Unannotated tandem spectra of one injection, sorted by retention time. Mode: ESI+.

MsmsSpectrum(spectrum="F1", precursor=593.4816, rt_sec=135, mz_array=np.array([100.116, 177.133, 279.233, 297.250, 339.248, 340.247, 341.256, 355.286, 389.339, 390.360, 403.370, 421.357, 444.346, 447.343, 463.346, 473.284, 488.373, 533.350, 540.453, 552.443, 557.448, 557.470, 558.461, 575.467, 576.410, 576.468, 591.578, 593.473]), intensity_array=np.array([1, 1, 1, 1, 1, 1, 1, 1, 2, 1, 1, 1, 1, 1, 1, 2, 1, 6, 2, 3, 4, 3, 13, 18, 1, 8, 2, 100]))

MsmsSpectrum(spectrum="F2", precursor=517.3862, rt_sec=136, mz_array=np.array([133.064, 223.045, 223.056, 237.146, 239.161, 271.215, 297.121, 301.223, 303.230, 321.236, 349.063, 349.183, 350.181, 350.196, 369.166, 405.119, 461.185, 517.386]), intensity_array=np.array([6, 3, 2, 12, 7, 2, 5, 6, 3, 4, 2, 3, 8, 2, 2, 18, 44, 100]))

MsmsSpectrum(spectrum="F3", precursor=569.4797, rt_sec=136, mz_array=np.array([184.076, 191.143, 219.167, 219.181, 281.248, 305.282, 449.363, 465.219, 465.244, 466.240, 468.161, 498.453, 506.425, 509.288, 509.312, 509.339, 511.359, 516.457, 524.370, 524.433, 525.343, 525.383, 533.452, 534.463, 551.405, 551.466, 551.479, 569.481]), intensity_array=np.array([26, 6, 6, 6, 6, 5, 10, 7, 7, 27, 17, 6, 11, 25, 9, 8, 100, 11, 65, 7, 5, 5, 16, 18, 16, 7, 9, 73]))

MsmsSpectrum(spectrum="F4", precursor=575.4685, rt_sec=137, mz_array=np.array([59.064, 111.094, 119.088, 291.238, 295.238, 396.187, 403.357, 411.171, 418.156, 424.226, 453.195, 455.175, 461.366, 475.376, 487.276, 487.298, 515.190, 515.328, 521.423, 531.273, 539.431, 540.272, 540.300, 543.390, 546.354, 557.456, 558.305, 575.462]), intensity_array=np.array([8, 3, 6, 4, 6, 3, 4, 18, 8, 4, 7, 3, 5, 3, 3, 3, 6, 7, 9, 3, 7, 3, 6, 4, 13, 43, 10, 100]))

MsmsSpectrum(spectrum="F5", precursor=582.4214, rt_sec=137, mz_array=np.array([184.073, 506.361, 524.372, 582.424]), intensity_array=np.array([12, 6, 100, 14]))

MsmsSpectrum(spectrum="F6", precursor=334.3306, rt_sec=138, mz_array=np.array([133.071, 251.146, 281.240, 281.255, 334.333]), intensity_array=np.array([8, 28, 5, 5, 100]))

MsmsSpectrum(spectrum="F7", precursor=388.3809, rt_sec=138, mz_array=np.array([83.087, 100.114, 129.056, 133.083, 147.068, 177.104, 241.189, 305.165, 328.084, 328.232, 353.316, 353.345, 371.212, 371.231, 371.317, 388.378]), intensity_array=np.array([6, 99, 21, 20, 11, 4, 8, 6, 12, 6, 6, 9, 11, 42, 50, 100]))

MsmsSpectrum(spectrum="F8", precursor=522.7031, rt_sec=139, mz_array=np.array([86.099, 104.107, 184.072, 253.203, 468.398, 469.419, 504.340, 504.423, 505.411]), intensity_array=np.array([5, 18, 100, 12, 32, 21, 71, 17, 13]))

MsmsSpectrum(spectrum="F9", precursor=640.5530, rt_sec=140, mz_array=np.array([279.234, 282.008, 297.243, 315.249, 391.355, 405.366, 405.394, 435.344, 506.349, 513.434, 520.285, 524.255, 524.366, 524.386, 525.355, 525.379, 546.355, 559.480, 577.477, 577.505, 580.285, 580.306, 595.495, 605.540, 623.275, 623.302, 623.342, 640.552]), intensity_array=np.array([10, 3, 3, 5, 2, 5, 2, 3, 3, 2, 3, 3, 3, 2, 3, 5, 4, 12, 19, 8, 5, 10, 6, 2, 3, 5, 4, 100]))

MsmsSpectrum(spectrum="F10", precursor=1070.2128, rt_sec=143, mz_array=np.array([487.282, 546.355, 547.358, 805.033, 1070.224]), intensity_array=np.array([22, 85, 23, 9, 100]))

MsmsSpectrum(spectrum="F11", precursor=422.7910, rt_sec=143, mz_array=np.array([86.100, 104.103, 112.993, 118.922, 136.930, 162.945, 181.025, 184.073, 192.958, 208.003, 236.984, 240.101, 296.057, 321.215, 323.222, 323.237, 422.794]), intensity_array=np.array([4, 8, 16, 2, 3, 6, 8, 22, 6, 5, 5, 21, 5, 38, 28, 4, 100]))

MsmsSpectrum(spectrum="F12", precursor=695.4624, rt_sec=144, mz_array=np.array([104.108, 554.335, 554.838, 562.321, 580.540, 605.195, 635.453, 664.268, 695.464]), intensity_array=np.array([8, 100, 5, 5, 6, 8, 7, 4, 32]))

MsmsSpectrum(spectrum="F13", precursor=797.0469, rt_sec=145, mz_array=np.array([184.073, 487.280, 506.362, 524.371, 546.354, 797.039]), intensity_array=np.array([5, 15, 7, 70, 100, 48]))

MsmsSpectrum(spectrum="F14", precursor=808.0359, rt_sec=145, mz_array=np.array([487.281, 546.354, 808.034]), intensity_array=np.array([24, 100, 27]))

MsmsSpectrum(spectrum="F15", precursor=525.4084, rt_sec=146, mz_array=np.array([86.099, 104.109, 105.112, 125.001, 184.074, 185.077, 342.310, 507.366]), intensity_array=np.array([4, 22, 6, 7, 100, 30, 7, 61]))

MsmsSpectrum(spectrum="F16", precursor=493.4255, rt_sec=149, mz_array=np.array([59.064, 86.098, 102.131, 163.014, 215.154, 251.050, 252.047, 263.182, 279.115, 307.113, 308.110, 317.244, 321.027, 335.174, 345.162, 363.171, 364.177, 392.219, 410.203, 420.241, 433.156, 434.275, 458.377, 475.376, 476.178, 476.305, 476.394, 493.418]), intensity_array=np.array([9, 5, 5, 4, 3, 3, 7, 3, 5, 8, 6, 3, 7, 10, 3, 9, 15, 4, 3, 14, 29, 10, 10, 4, 3, 21, 3, 100]))

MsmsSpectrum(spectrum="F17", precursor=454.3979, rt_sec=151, mz_array=np.array([85.038, 89.062, 90.066, 111.127, 133.086, 134.090, 135.092, 152.103, 177.118, 179.119, 195.129, 239.150, 240.154, 241.154, 391.359, 401.346, 413.257, 419.350, 419.379, 437.376, 454.397]), intensity_array=np.array([2, 7, 3, 1, 7, 7, 1, 2, 4, 2, 2, 16, 29, 30, 13, 4, 2, 9, 5, 31, 100]))

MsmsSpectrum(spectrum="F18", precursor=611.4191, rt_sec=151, mz_array=np.array([104.106, 184.072, 219.174, 277.222, 279.233, 280.231, 355.082, 426.359, 522.447, 524.375, 526.290, 553.253, 558.471, 576.473, 576.492, 594.489, 611.417]), intensity_array=np.array([2, 2, 1, 2, 5, 4, 1, 1, 3, 12, 7, 3, 7, 8, 6, 6, 100]))

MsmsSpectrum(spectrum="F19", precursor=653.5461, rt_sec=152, mz_array=np.array([59.065, 184.072, 525.186, 580.247, 581.242, 593.466, 636.287, 637.306, 653.542]), intensity_array=np.array([12, 4, 9, 5, 31, 7, 7, 100, 86]))

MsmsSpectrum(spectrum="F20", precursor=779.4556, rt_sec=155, mz_array=np.array([143.154, 719.304, 779.446]), intensity_array=np.array([100, 8, 24]))

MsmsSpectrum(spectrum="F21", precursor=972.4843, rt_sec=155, mz_array=np.array([581.243, 637.306, 654.333, 972.482]), intensity_array=np.array([15, 100, 29, 21]))

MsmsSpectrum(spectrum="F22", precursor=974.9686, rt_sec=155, mz_array=np.array([581.243, 637.305, 638.313, 639.313, 640.318, 654.329, 659.288, 974.959]), intensity_array=np.array([13, 100, 8, 7, 4, 20, 73, 74]))

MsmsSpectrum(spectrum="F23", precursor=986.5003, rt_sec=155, mz_array=np.array([581.244, 637.306, 654.340, 682.363, 986.491]), intensity_array=np.array([14, 100, 17, 99, 33]))

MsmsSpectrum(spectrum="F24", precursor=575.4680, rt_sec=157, mz_array=np.array([277.208, 279.236, 291.234, 293.246, 387.361, 389.348, 403.355, 415.351, 415.387, 425.346, 461.362, 475.370, 515.183, 515.341, 521.442, 539.450, 543.410, 557.462, 575.464]), intensity_array=np.array([2, 5, 2, 3, 3, 8, 12, 2, 2, 4, 9, 6, 4, 9, 2, 9, 4, 52, 100]))

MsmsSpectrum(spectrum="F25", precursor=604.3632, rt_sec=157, mz_array=np.array([74.097, 74.109, 119.084, 531.263, 531.280, 546.347, 604.366]), intensity_array=np.array([21, 3, 5, 6, 17, 5, 100]))

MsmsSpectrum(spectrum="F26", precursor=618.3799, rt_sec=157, mz_array=np.array([88.075, 88.113, 119.085, 263.130, 337.236, 339.249, 340.246, 397.211, 411.186, 531.274, 559.165, 618.372]), intensity_array=np.array([4, 24, 6, 1, 2, 2, 1, 2, 2, 23, 1, 100]))

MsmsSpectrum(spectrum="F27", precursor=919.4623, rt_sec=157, mz_array=np.array([119.086, 397.197, 525.183, 531.274, 581.242, 637.306, 638.306, 654.332]), intensity_array=np.array([6, 10, 6, 69, 19, 100, 9, 23]))

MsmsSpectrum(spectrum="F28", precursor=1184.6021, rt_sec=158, mz_array=np.array([397.201, 531.275, 548.301, 637.305, 654.329, 1184.601]), intensity_array=np.array([6, 100, 9, 12, 5, 43]))

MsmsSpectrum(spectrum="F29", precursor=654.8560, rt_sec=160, mz_array=np.array([393.086, 525.181, 581.245, 582.248, 637.307, 638.312]), intensity_array=np.array([4, 13, 45, 17, 100, 59]))

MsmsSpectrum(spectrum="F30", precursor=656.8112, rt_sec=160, mz_array=np.array([525.175, 526.184, 527.188, 581.245, 582.248, 583.252, 637.306, 638.314, 639.313, 640.312, 648.302, 654.332, 656.810]), intensity_array=np.array([8, 4, 9, 29, 9, 30, 89, 4, 100, 7, 4, 9, 22]))

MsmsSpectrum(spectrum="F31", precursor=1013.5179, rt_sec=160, mz_array=np.array([376.340, 377.198, 377.215, 377.297, 493.349, 581.232, 599.479, 637.276, 637.308, 654.335, 659.280, 659.302, 736.412, 969.381, 974.926, 1013.508]), intensity_array=np.array([4, 12, 5, 7, 5, 5, 5, 7, 71, 19, 30, 16, 100, 10, 17, 84]))

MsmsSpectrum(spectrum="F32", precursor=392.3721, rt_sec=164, mz_array=np.array([71.086, 149.023, 150.027, 151.098, 167.034, 168.038, 271.943, 280.163, 309.110, 309.160, 310.170, 331.992, 347.311, 357.313, 392.374]), intensity_array=np.array([3, 66, 36, 8, 8, 3, 30, 6, 3, 4, 5, 6, 4, 5, 100]))

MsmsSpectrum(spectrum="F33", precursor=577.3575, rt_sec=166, mz_array=np.array([119.086, 120.089, 133.065, 263.128, 264.132, 397.204, 398.205, 412.185, 531.275, 532.278]), intensity_array=np.array([24, 8, 5, 7, 5, 4, 9, 5, 8, 100]))

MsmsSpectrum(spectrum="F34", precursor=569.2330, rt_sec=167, mz_array=np.array([409.207, 509.214, 534.447, 552.465, 569.226]), intensity_array=np.array([3, 10, 3, 5, 100]))

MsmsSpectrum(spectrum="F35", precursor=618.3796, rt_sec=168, mz_array=np.array([88.076, 88.114, 119.087, 133.066, 263.129, 397.195, 531.274, 618.370]), intensity_array=np.array([4, 35, 4, 2, 2, 2, 21, 100]))

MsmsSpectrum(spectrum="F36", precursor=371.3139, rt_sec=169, mz_array=np.array([59.064, 88.116, 100.110, 101.062, 111.044, 129.054, 153.099, 250.969, 267.002, 310.312, 354.345, 355.073]), intensity_array=np.array([100, 7, 6, 9, 6, 15, 9, 12, 9, 7, 7, 38]))

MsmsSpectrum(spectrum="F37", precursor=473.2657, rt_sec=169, mz_array=np.array([59.061, 59.067, 281.050, 306.203, 368.994, 473.264]), intensity_array=np.array([5, 6, 1, 2, 3, 100]))

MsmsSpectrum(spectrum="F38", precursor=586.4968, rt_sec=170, mz_array=np.array([100.116, 119.088, 159.079, 160.082, 161.089, 261.220, 279.231, 279.249, 297.244, 487.233, 487.275, 487.292, 515.452, 525.228, 526.260, 533.460, 540.264, 541.261, 541.289, 541.352, 545.256, 551.456, 569.343, 569.355, 569.393, 569.466, 569.483, 586.501]), intensity_array=np.array([10, 30, 16, 18, 15, 16, 85, 16, 26, 11, 11, 15, 23, 69, 72, 32, 22, 75, 19, 44, 18, 12, 12, 31, 14, 23, 29, 100]))

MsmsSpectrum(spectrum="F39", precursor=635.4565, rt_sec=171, mz_array=np.array([59.063, 184.073, 337.208, 355.216, 515.336, 532.279, 545.195, 553.256, 575.252, 579.226, 618.180, 635.463]), intensity_array=np.array([4, 1, 4, 18, 1, 3, 1, 11, 1, 4, 1, 100]))

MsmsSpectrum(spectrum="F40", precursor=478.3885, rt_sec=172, mz_array=np.array([88.113, 281.228, 395.193, 443.363, 450.207]), intensity_array=np.array([100, 8, 37, 29, 10]))

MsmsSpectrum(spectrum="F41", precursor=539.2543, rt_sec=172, mz_array=np.array([107.051, 115.057, 117.071, 131.045, 131.087, 144.057, 145.065, 159.081, 175.016, 184.071, 185.076, 231.078, 253.126, 483.160, 483.201, 521.385, 522.404, 522.434, 539.256]), intensity_array=np.array([5, 2, 3, 2, 5, 3, 1, 29, 7, 3, 3, 6, 4, 2, 10, 2, 2, 1, 100]))

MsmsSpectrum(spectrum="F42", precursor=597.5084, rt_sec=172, mz_array=np.array([59.063, 263.239, 279.235, 281.245, 299.259, 317.278, 319.224, 404.359, 455.134, 537.261, 537.292, 539.249, 544.477, 562.489, 579.433, 579.476, 579.499, 580.497]), intensity_array=np.array([100, 8, 6, 28, 10, 9, 7, 10, 32, 5, 9, 7, 13, 47, 9, 8, 20, 15]))

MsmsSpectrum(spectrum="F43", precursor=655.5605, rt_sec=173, mz_array=np.array([59.063, 526.186, 581.242, 582.247, 638.311, 655.564]), intensity_array=np.array([9, 6, 5, 32, 100, 73]))

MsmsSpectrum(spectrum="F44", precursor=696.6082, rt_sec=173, mz_array=np.array([59.064, 100.113, 184.073, 281.246, 299.262, 309.281, 317.268, 317.281, 355.212, 356.217, 380.357, 579.510, 580.559, 581.542, 581.575, 595.254, 597.334, 636.344, 636.382, 636.407, 636.460, 637.304, 658.444, 679.422, 679.516, 696.614]), intensity_array=np.array([3, 18, 4, 4, 1, 4, 3, 1, 1, 3, 1, 1, 2, 12, 3, 1, 2, 1, 2, 2, 22, 2, 2, 1, 1, 100]))

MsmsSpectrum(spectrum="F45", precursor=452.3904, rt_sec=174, mz_array=np.array([88.112, 121.099, 133.086, 165.126, 193.120, 239.152, 250.113, 293.177, 417.339, 417.365, 435.341, 435.378, 452.389]), intensity_array=np.array([11, 5, 8, 9, 19, 55, 4, 12, 5, 7, 10, 31, 100]))

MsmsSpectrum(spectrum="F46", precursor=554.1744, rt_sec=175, mz_array=np.array([207.033, 223.064, 267.000, 281.051, 297.083, 355.071, 371.101, 537.154, 554.174]), intensity_array=np.array([10, 25, 19, 24, 7, 70, 100, 9, 25]))

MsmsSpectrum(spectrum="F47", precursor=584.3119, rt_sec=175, mz_array=np.array([159.080, 231.078, 483.191, 539.258, 584.317]), intensity_array=np.array([22, 10, 18, 92, 100]))

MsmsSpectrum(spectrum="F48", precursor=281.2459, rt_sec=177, mz_array=np.array([55.059, 57.074, 83.092, 95.090, 98.975, 100.973, 100.984, 127.081, 127.090, 149.021, 151.021, 160.994, 161.006, 161.042, 221.063, 239.142, 239.180, 263.239, 265.010]), intensity_array=np.array([6, 12, 28, 68, 84, 23, 8, 9, 26, 28, 19, 20, 29, 20, 23, 71, 48, 100, 75]))

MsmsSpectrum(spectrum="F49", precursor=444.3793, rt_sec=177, mz_array=np.array([59.064, 315.179, 399.260, 409.403, 427.253, 427.314, 444.384]), intensity_array=np.array([37, 4, 20, 2, 8, 4, 100]))

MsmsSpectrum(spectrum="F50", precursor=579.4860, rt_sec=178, mz_array=np.array([59.062, 119.087, 120.092, 133.073, 194.119, 218.123, 266.140, 398.193, 399.195, 400.218, 407.355, 525.457, 533.290, 534.284, 543.477, 543.493, 561.483, 579.494]), intensity_array=np.array([3, 13, 9, 5, 3, 3, 5, 4, 8, 3, 4, 5, 7, 70, 4, 7, 49, 100]))

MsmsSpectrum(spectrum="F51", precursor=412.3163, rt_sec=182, mz_array=np.array([71.091, 89.059, 100.114, 107.072, 143.157, 196.100, 275.258, 352.324, 395.284, 395.295, 395.313, 412.317]), intensity_array=np.array([4, 8, 35, 9, 4, 5, 100, 5, 7, 5, 9, 64]))

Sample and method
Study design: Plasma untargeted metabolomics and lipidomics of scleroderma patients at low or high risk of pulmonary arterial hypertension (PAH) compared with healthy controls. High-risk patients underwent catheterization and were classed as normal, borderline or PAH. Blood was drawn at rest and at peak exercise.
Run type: pooled QC
Method: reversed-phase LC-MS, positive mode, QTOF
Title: Metabolomics Workbench ST000763 - GNPS - Untargeted metabolomics and lipidomics of scleroderma PAH discovery cohort
Repository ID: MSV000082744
